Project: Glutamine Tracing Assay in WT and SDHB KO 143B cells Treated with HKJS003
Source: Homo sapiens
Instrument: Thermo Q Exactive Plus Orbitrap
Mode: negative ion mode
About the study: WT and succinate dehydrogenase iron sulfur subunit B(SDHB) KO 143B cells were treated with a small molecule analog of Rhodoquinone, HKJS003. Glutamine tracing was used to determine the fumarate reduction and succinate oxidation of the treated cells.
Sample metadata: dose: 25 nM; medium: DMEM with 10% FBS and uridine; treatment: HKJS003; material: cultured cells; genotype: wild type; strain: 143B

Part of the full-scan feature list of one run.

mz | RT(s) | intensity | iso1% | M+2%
234.100 | 65 | 5.5e4 | - | -
239.068 | 65 | 5.5e4 | - | -
127.039 | 65 | 5.3e4 | - | -
221.104 | 65 | 5.2e4 | - | -
152.082 | 65 | 5.2e4 | - | -
180.041 | 65 | 5.2e4 | - | -
95.060 | 66 | 7.7e4 | - | -
207.088 | 66 | 6.1e4 | - | -
126.055 | 66 | 5.4e4 | - | -
112.003 | 68 | 5.3e4 | - | -
117.019 | 69 | 2.1e5 | - | -
84.019 | 69 | 1.1e5 | - | -
106.036 | 69 | 1.1e5 | - | -
158.054 | 69 | 1.1e5 | - | -
141.030 | 69 | 9.2e4 | - | -
123.030 | 69 | 9.1e4 | - | -
142.050 | 69 | 6.1e4 | - | -
113.023 | 69 | 6.0e4 | - | -
169.123 | 72 | 5.3e4 | - | -
180.033 | 74 | 6.5e4 | - | -
93.017 | 74 | 5.9e4 | - | -
145.086 | 74 | 5.5e4 | - | -
198.954 | 74 | 5.5e4 | - | -
153.091 | 74 | 5.4e4 | - | -
113.060 | 75 | 7.4e4 | - | -
200.173 | 75 | 6.5e4 | - | -
219.175 | 76 | 5.5e4 | - | -
237.089 | 78 | 1.6e5 | - | -
117.020 | 78 | 1.5e5 | - | -
223.074 | 78 | 1.1e5 | - | -
219.088 | 78 | 7.6e4 | - | -
282.111 | 78 | 6.2e4 | - | -
151.039 | 78 | 5.6e4 | - | -
255.088 | 78 | 5.5e4 | - | -
214.109 | 79 | 6.6e4 | - | -
93.045 | 79 | 6.6e4 | - | -
125.071 | 79 | 6.0e4 | - | -
220.084 | 79 | 5.8e4 | - | -
199.098 | 79 | 5.8e4 | - | -
169.086 | 79 | 5.4e4 | - | -
187.081 | 79 | 5.2e4 | - | -
132.039 | 81 | 1.2e5 | - | -
143.036 | 81 | 1.1e5 | - | -
137.071 | 81 | 9.4e4 | - | -
73.016 | 81 | 9.2e4 | - | -
126.019 | 81 | 9.0e4 | - | -
144.019 | 81 | 8.4e4 | - | -
124.014 | 81 | 7.5e4 | - | -
151.070 | 81 | 6.7e4 | - | -
124.039 | 81 | 6.6e4 | - | -
240.100 | 81 | 6.3e4 | - | -
231.100 | 81 | 5.9e4 | - | -
186.042 | 81 | 5.8e4 | - | -
215.068 | 81 | 5.6e4 | - | -
112.003 | 81 | 5.6e4 | - | -
134.054 | 81 | 5.3e4 | - | -
200.094 | 82 | 2.6e5 | - | -
135.067 | 82 | 2.1e5 | - | -
174.078 | 82 | 2.1e5 | - | -
212.094 | 82 | 2.1e5 | - | -
204.089 | 82 | 1.8e5 | - | -
76.987 | 82 | 1.7e5 | - | -
100.998 | 82 | 1.5e5 | - | -
188.094 | 82 | 1.4e5 | - | -
118.004 | 82 | 1.1e5 | - | -
106.037 | 82 | 1.0e5 | - | -
108.032 | 82 | 1.0e5 | - | -
97.003 | 82 | 1.0e5 | - | -
170.046 | 82 | 1.0e5 | - | -
106.044 | 82 | 9.1e4 | - | -
218.068 | 82 | 9.0e4 | - | -
180.077 | 82 | 9.0e4 | - | -
131.043 | 82 | 9.0e4 | - | -
217.073 | 82 | 8.4e4 | - | -
149.082 | 82 | 8.3e4 | - | -
168.041 | 82 | 8.2e4 | - | -
84.019 | 82 | 7.8e4 | - | -
147.055 | 82 | 7.5e4 | - | -
187.073 | 82 | 7.4e4 | - | -
207.088 | 82 | 7.2e4 | - | -
119.043 | 82 | 7.0e4 | - | -
123.067 | 82 | 6.8e4 | - | -
132.029 | 82 | 6.8e4 | - | -
180.041 | 82 | 6.7e4 | - | -
176.065 | 82 | 6.6e4 | - | -
145.038 | 82 | 6.3e4 | - | -
136.014 | 82 | 6.2e4 | - | -
195.067 | 82 | 5.9e4 | - | -
174.041 | 82 | 5.7e4 | - | -
164.065 | 82 | 5.7e4 | - | -
167.045 | 82 | 5.5e4 | - | -
206.163 | 84 | 8.5e4 | - | -
141.066 | 84 | 6.8e4 | - | -
121.003 | 84 | 5.1e4 | - | -
135.011 | 85 | 5.9e4 | - | -
173.118 | 85 | 5.5e4 | - | -
88.003 | 88 | 5.8e4 | - | -
137.966 | 88 | 5.7e4 | - | -
117.020 | 91 | 1.5e5 | - | -
84.019 | 91 | 8.6e4 | - | -
213.149 | 91 | 5.8e4 | - | -
169.086 | 91 | 5.8e4 | - | -
169.123 | 91 | 5.6e4 | - | -
123.030 | 92 | 6.8e4 | - | -
243.899 | 92 | 6.3e4 | - | -
106.043 | 92 | 6.0e4 | - | -
159.102 | 92 | 5.5e4 | - | -
151.039 | 92 | 5.1e4 | - | -
99.925 | 94 | 5.8e4 | - | -
150.001 | 98 | 5.3e4 | - | -
215.093 | 100 | 5.7e4 | - | -
220.101 | 100 | 5.5e4 | - | -
183.010 | 100 | 5.2e4 | - | -
144.019 | 101 | 5.4e4 | - | -
136.014 | 101 | 5.2e4 | - | -
153.091 | 101 | 5.2e4 | - | -
94.003 | 103 | 2.3e5 | - | -
117.020 | 103 | 1.9e5 | - | -
100.998 | 103 | 1.5e5 | - | -
143.035 | 103 | 1.0e5 | - | -
106.044 | 103 | 8.0e4 | - | -
218.104 | 103 | 8.0e4 | - | -
147.055 | 103 | 7.3e4 | - | -
118.004 | 103 | 6.2e4 | - | -
136.942 | 103 | 5.4e4 | - | -
219.089 | 103 | 5.3e4 | - | -
174.041 | 103 | 5.2e4 | - | -
244.084 | 103 | 6.0e4 | - | -
119.043 | 104 | 6.8e4 | - | -
213.149 | 106 | 6.2e4 | - | -
164.071 | 107 | 5.6e4 | - | -
99.044 | 109 | 6.5e4 | - | -
225.089 | 110 | 2.9e5 | - | -
117.019 | 110 | 2.3e5 | - | -
169.051 | 110 | 2.0e5 | - | -
115.014 | 110 | 1.8e5 | - | -
76.987 | 110 | 1.5e5 | - | -
106.036 | 110 | 1.2e5 | - | -
106.048 | 110 | 1.2e5 | - | -
187.073 | 110 | 1.1e5 | - | -
201.089 | 110 | 1.1e5 | - | -
182.047 | 110 | 1.1e5 | - | -
94.040 | 110 | 9.2e4 | - | -
154.061 | 110 | 8.9e4 | - | -
230.068 | 110 | 8.8e4 | - | -
79.029 | 110 | 8.6e4 | - | -
137.071 | 110 | 8.4e4 | - | -
212.057 | 110 | 7.5e4 | - | -
190.062 | 110 | 7.1e4 | - | -
269.116 | 110 | 6.9e4 | - | -
178.073 | 110 | 6.5e4 | - | -
119.043 | 110 | 6.3e4 | - | -
237.099 | 110 | 6.0e4 | - | -
241.121 | 110 | 6.0e4 | - | -
112.003 | 110 | 6.0e4 | - | -
93.045 | 110 | 5.9e4 | - | -
151.070 | 110 | 5.9e4 | - | -
234.100 | 110 | 5.5e4 | - | -
227.069 | 110 | 5.5e4 | - | -
111.044 | 110 | 5.4e4 | - | -
153.066 | 110 | 5.3e4 | - | -
170.996 | 111 | 5.4e4 | - | -
745.504 | 113 | 2.1e5 | - | -
771.519 | 113 | 1.1e5 | - | -
793.503 | 113 | 9.9e4 | - | -
719.488 | 113 | 9.8e4 | - | -
150.001 | 113 | 7.0e4 | - | -
865.504 | 113 | 6.9e4 | - | -
465.305 | 113 | 1.3e5 | 35 | -
325.167 | 113 | 6.5e4 | 55 | -
332.676 | 114 | 7.5e4 | - | -
102.055 | 114 | 7.3e4 | - | -
143.915 | 114 | 6.6e4 | - | -
489.278 | 115 | 5.5e4 | - | -
861.551 | 116 | 3.1e5 | 45 | -
788.549 | 116 | 2.5e5 | 53 | -
786.532 | 116 | 2.0e5 | - | -
760.515 | 116 | 2.0e5 | 65 | 40
835.535 | 116 | 1.4e5 | 71 | -
863.564 | 116 | 1.2e5 | - | -
473.283 | 116 | 1.2e5 | 39 | -
834.529 | 116 | 1.2e5 | - | -
833.520 | 116 | 1.0e5 | - | -
857.519 | 116 | 8.5e4 | - | -
859.536 | 116 | 7.9e4 | - | -
772.525 | 116 | 7.3e4 | - | -
379.753 | 116 | 6.8e4 | 61 | -
325.168 | 116 | 6.5e4 | - | -
392.762 | 116 | 6.3e4 | 41 | -
421.227 | 116 | 1.0e5 | 25 | -
393.769 | 116 | 8.0e4 | 49 | -
365.343 | 116 | 7.8e4 | 31 | -
397.227 | 116 | 7.1e4 | - | -
337.206 | 116 | 5.8e4 | - | -
367.359 | 116 | 5.1e4 | - | -
764.524 | 117 | 2.7e5 | 47 | -
748.527 | 117 | 2.4e5 | 54 | -
746.513 | 117 | 1.9e5 | - | -
766.540 | 117 | 1.9e5 | 49 | -
309.175 | 117 | 1.8e5 | - | -
353.201 | 117 | 1.1e5 | 16 | 36
227.105 | 117 | 1.1e5 | - | -
388.253 | 117 | 9.0e4 | - | -
266.116 | 117 | 8.5e4 | - | -
720.496 | 117 | 8.2e4 | - | -
722.515 | 119 | 2.6e5 | 43 | -
283.111 | 119 | 1.2e5 | 12 | -
714.510 | 119 | 1.1e5 | - | -
126.019 | 119 | 9.0e4 | - | -
309.280 | 119 | 9.0e4 | 25 | -
738.511 | 119 | 8.7e4 | - | -
255.222 | 119 | 8.1e4 | - | -
307.265 | 119 | 5.1e4 | 22 | -
270.252 | 119 | 5.8e4 | - | -
315.137 | 119 | 5.3e4 | - | -
742.541 | 120 | 2.6e5 | 41 | -
255.228 | 120 | 1.5e5 | - | -
76.987 | 120 | 1.3e5 | - | -
297.244 | 120 | 1.2e5 | 17 | -
255.100 | 120 | 1.2e5 | - | -
242.105 | 120 | 1.2e5 | - | -
177.041 | 120 | 1.1e5 | - | -
866.557 | 120 | 1.1e5 | - | -
212.058 | 120 | 1.0e5 | - | -
108.032 | 120 | 1.0e5 | - | -
251.105 | 120 | 1.0e5 | - | -
217.073 | 120 | 9.9e4 | - | -
271.228 | 120 | 9.5e4 | - | -
892.573 | 120 | 8.8e4 | - | -
255.088 | 120 | 8.4e4 | - | -
509.289 | 120 | 8.0e4 | 30 | -
190.062 | 120 | 7.9e4 | - | -
249.089 | 120 | 6.0e4 | - | -
240.089 | 120 | 8.3e4 | - | -
688.493 | 120 | 7.4e4 | - | -
536.506 | 120 | 6.8e4 | 38 | -
184.062 | 122 | 3.2e5 | - | -
183.067 | 122 | 3.0e5 | - | -
282.252 | 122 | 2.9e5 | - | -
200.094 | 122 | 2.8e5 | - | -
165.077 | 122 | 2.8e5 | - | -
152.046 | 122 | 2.8e5 | - | -
216.089 | 122 | 2.8e5 | - | -
269.249 | 122 | 2.7e5 | - | -
212.094 | 122 | 2.7e5 | - | -
201.078 | 122 | 2.6e5 | - | -
117.020 | 122 | 2.5e5 | - | -
162.078 | 122 | 2.4e5 | - | -
159.030 | 122 | 2.4e5 | - | -
279.233 | 122 | 2.3e5 | 20 | -
174.078 | 122 | 2.3e5 | - | -
267.233 | 122 | 2.2e5 | - | -
166.061 | 122 | 2.2e5 | - | -
174.067 | 122 | 2.1e5 | - | -
203.093 | 122 | 2.0e5 | - | -
89.013 | 122 | 2.0e5 | - | -
132.019 | 122 | 2.0e5 | - | -
204.089 | 122 | 2.0e5 | - | -
169.051 | 122 | 1.9e5 | - | -
178.062 | 122 | 1.9e5 | - | -
842.557 | 122 | 1.8e5 | 61 | -
142.040 | 122 | 1.8e5 | - | -
188.094 | 122 | 1.6e5 | - | -
205.073 | 122 | 1.6e5 | - | -
199.073 | 122 | 1.5e5 | - | -
176.046 | 122 | 1.4e5 | - | -
143.036 | 122 | 1.4e5 | - | -
716.525 | 122 | 1.3e5 | - | -
199.062 | 122 | 1.3e5 | - | -
203.057 | 122 | 1.2e5 | - | -
176.057 | 122 | 1.1e5 | - | -
170.046 | 122 | 1.1e5 | - | -
187.073 | 122 | 1.1e5 | - | -
149.035 | 122 | 1.1e5 | - | -
249.078 | 122 | 1.1e5 | - | -
117.045 | 122 | 1.0e5 | - | -
106.036 | 122 | 9.8e4 | - | -
201.089 | 122 | 9.8e4 | - | -
172.051 | 122 | 9.7e4 | - | -
149.054 | 122 | 9.6e4 | - | -
249.154 | 122 | 9.1e4 | - | -
894.588 | 122 | 8.5e4 | - | -
119.035 | 122 | 8.5e4 | - | -
207.088 | 122 | 8.1e4 | - | -
251.096 | 122 | 7.9e4 | - | -
313.079 | 122 | 7.3e4 | - | -
146.046 | 122 | 6.9e4 | - | -
269.132 | 122 | 6.4e4 | - | -
871.591 | 122 | 6.3e4 | - | -
242.069 | 122 | 5.8e4 | - | -
139.975 | 122 | 5.3e4 | - | -
343.322 | 122 | 1.7e5 | 23 | -
490.306 | 122 | 9.5e4 | - | -
299.259 | 122 | 7.5e4 | 24 | -
419.258 | 122 | 6.3e4 | - | -
158.046 | 123 | 3.3e5 | - | -
844.573 | 123 | 3.2e5 | 54 | -
671.467 | 123 | 2.8e5 | 47 | -
190.073 | 123 | 2.8e5 | - | -
214.073 | 123 | 2.8e5 | - | -
138.030 | 123 | 2.5e5 | - | -
133.059 | 123 | 2.4e5 | - | -
156.056 | 123 | 2.4e5 | - | -
225.186 | 123 | 2.4e5 | - | -
868.573 | 123 | 2.1e5 | 55 | -
160.062 | 123 | 2.1e5 | - | -
147.030 | 123 | 2.0e5 | - | -
158.072 | 123 | 2.0e5 | - | -
699.498 | 123 | 2.0e5 | 55 | -
830.594 | 123 | 2.0e5 | 45 | -
239.202 | 123 | 1.9e5 | 12 | -
200.057 | 123 | 1.9e5 | - | -
790.525 | 123 | 1.8e5 | 41 | -
776.547 | 123 | 1.8e5 | 47 | -
176.082 | 123 | 1.7e5 | - | -
211.073 | 123 | 1.7e5 | - | -
158.035 | 123 | 1.6e5 | - | -
277.145 | 123 | 1.5e5 | 14 | -
162.030 | 123 | 1.5e5 | - | -
252.074 | 123 | 1.5e5 | - | -
802.562 | 123 | 1.4e5 | 60 | -
241.084 | 123 | 1.4e5 | - | -
828.577 | 123 | 1.4e5 | 59 | -
148.062 | 123 | 1.3e5 | - | -
182.047 | 123 | 1.3e5 | - | -
218.104 | 123 | 1.2e5 | - | -
115.029 | 123 | 1.2e5 | - | -
239.238 | 123 | 1.1e5 | - | -
806.556 | 123 | 1.1e5 | - | -
193.073 | 123 | 1.1e5 | - | -
283.259 | 123 | 1.1e5 | - | -
215.093 | 123 | 1.0e5 | - | -
197.083 | 123 | 1.0e5 | - | -
341.306 | 123 | 9.8e4 | - | -
180.077 | 123 | 9.7e4 | - | -
796.555 | 123 | 9.5e4 | - | -
97.003 | 123 | 8.4e4 | - | -
141.066 | 123 | 7.8e4 | - | -
832.571 | 123 | 7.3e4 | - | -
137.071 | 123 | 6.5e4 | - | -
72.008 | 123 | 5.7e4 | - | -
125.071 | 123 | 5.4e4 | - | -
244.120 | 123 | 5.4e4 | - | -
673.482 | 123 | 3.1e5 | 39 | -
645.451 | 123 | 2.4e5 | 39 | 23
228.089 | 123 | 2.0e5 | - | -
237.089 | 123 | 1.8e5 | - | -
697.482 | 123 | 9.7e4 | 59 | -
264.101 | 123 | 8.4e4 | - | -
267.100 | 123 | 7.0e4 | - | -
659.503 | 123 | 6.7e4 | - | -
352.077 | 124 | 3.0e5 | 22 | -
489.302 | 124 | 2.6e5 | - | -
764.509 | 124 | 1.7e5 | 51 | -
766.525 | 124 | 1.6e5 | - | -
870.587 | 124 | 1.4e5 | - | -
233.155 | 124 | 1.3e5 | - | -
832.608 | 124 | 1.1e5 | 63 | -
852.577 | 124 | 9.6e4 | - | -
223.028 | 124 | 8.7e4 | - | -
222.078 | 124 | 8.1e4 | - | -
131.070 | 124 | 8.0e4 | - | -
136.891 | 124 | 7.8e4 | - | -
315.291 | 125 | 2.4e5 | 22 | -
657.488 | 125 | 5.5e4 | - | -
631.472 | 125 | 5.5e4 | - | -
778.562 | 126 | 3.0e5 | 52 | -
241.072 | 126 | 2.3e5 | 25 | -
353.049 | 126 | 1.8e5 | 17 | -
239.060 | 126 | 1.3e5 | - | -
200.173 | 126 | 8.3e4 | - | -
133.065 | 126 | 6.1e4 | - | -
269.140 | 126 | 1.4e5 | 17 | -
234.064 | 126 | 7.7e4 | - | -
225.089 | 127 | 3.2e5 | 6 | -
429.081 | 127 | 3.1e5 | 28 | -
243.100 | 127 | 1.6e5 | - | -
224.094 | 127 | 1.4e5 | - | -
229.084 | 127 | 1.3e5 | - | -
206.163 | 127 | 8.6e4 | - | -
257.116 | 127 | 8.5e4 | - | -
95.060 | 127 | 8.5e4 | - | -
187.098 | 127 | 8.1e4 | - | -
211.134 | 127 | 6.9e4 | - | -
226.085 | 127 | 5.8e4 | - | -
617.475 | 128 | 6.7e4 | 41 | -
675.488 | 128 | 6.0e4 | 48 | 39
196.062 | 129 | 2.6e5 | - | -
119.060 | 129 | 2.4e5 | - | -
117.020 | 129 | 2.1e5 | - | -
230.105 | 129 | 1.5e5 | - | -
122.071 | 129 | 1.1e5 | - | -
761.547 | 129 | 1.0e5 | - | -
123.030 | 129 | 7.9e4 | - | -
113.023 | 129 | 6.5e4 | - | -
238.085 | 129 | 5.7e4 | - | -
259.095 | 129 | 5.3e4 | - | -
169.123 | 129 | 5.1e4 | - | -
365.118 | 129 | 2.7e5 | 18 | -
172.142 | 130 | 1.0e5 | - | -
